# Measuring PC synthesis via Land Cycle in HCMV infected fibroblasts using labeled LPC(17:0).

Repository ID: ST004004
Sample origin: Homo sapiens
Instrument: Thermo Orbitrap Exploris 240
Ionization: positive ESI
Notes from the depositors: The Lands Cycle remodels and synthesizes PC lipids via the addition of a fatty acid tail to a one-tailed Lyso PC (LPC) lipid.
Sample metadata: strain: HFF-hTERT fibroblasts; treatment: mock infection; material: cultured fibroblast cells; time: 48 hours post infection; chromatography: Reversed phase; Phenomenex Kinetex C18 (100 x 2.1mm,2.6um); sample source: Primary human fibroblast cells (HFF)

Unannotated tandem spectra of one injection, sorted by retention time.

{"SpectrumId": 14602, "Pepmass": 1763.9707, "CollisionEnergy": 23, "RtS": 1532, "mass": [161.1153,257.1723,351.4710,470.4521,534.4146,586.3835,637.5880,788.7482,1513.9503], "i": [67,64,100,81,90,86,69,76,93]}

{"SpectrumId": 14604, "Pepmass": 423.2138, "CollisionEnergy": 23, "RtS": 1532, "mass": [84.0042,87.0930,87.9585,168.0640,423.2139], "i": [8,8,8,7,100]}

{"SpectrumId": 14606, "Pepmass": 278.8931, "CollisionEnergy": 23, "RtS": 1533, "mass": [78.0997,219.2759,266.9352], "i": [98,90,100]}

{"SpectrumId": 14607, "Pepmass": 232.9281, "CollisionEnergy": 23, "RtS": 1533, "mass": [88.9780], "i": [100]}

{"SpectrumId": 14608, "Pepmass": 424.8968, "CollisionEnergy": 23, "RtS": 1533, "mass": [81.0316,123.1155,297.7760,340.6568,353.3426], "i": [91,98,100,87,97]}

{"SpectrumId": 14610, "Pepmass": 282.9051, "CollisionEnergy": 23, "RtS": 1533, "mass": [114.9915,128.8988,151.8952,198.2483,220.2139], "i": [100,89,89,85,93]}

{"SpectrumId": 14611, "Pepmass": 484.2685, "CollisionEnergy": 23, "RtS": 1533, "mass": [85.0673,167.1081,243.1833,341.9964,378.8903,400.1925,475.3584], "i": [93,86,88,98,90,100,91]}

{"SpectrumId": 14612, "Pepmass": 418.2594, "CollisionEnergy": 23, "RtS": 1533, "mass": [136.1590,143.8449,162.1890,164.9456,192.1952], "i": [83,99,91,92,100]}

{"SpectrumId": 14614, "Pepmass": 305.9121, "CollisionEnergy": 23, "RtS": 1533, "mass": [60.5254,62.3870,65.8663,72.5511,96.1388,108.5148,139.4957,228.6144,271.7994], "i": [89,100,96,92,86,85,86,77,87]}

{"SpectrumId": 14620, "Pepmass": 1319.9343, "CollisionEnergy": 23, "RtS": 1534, "mass": [250.7896,286.7251,735.9440,1016.6576,1136.0670], "i": [83,73,84,81,100]}

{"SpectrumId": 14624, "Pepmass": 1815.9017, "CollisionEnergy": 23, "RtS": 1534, "mass": [192.4724,209.6177,228.9361,229.5660,246.1409,365.8814,502.6054,518.8379,529.5868,694.9675,1195.2737,1575.4954,1801.7399], "i": [61,87,79,63,72,70,70,69,81,91,82,72,100]}

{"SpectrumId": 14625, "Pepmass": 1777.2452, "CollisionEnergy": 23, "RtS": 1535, "mass": [177.2054,186.7639,215.0194,259.8015,607.1667,660.4054,729.9431,753.1996,1286.4036,1614.4640], "i": [67,75,76,83,100,89,80,91,80,81]}
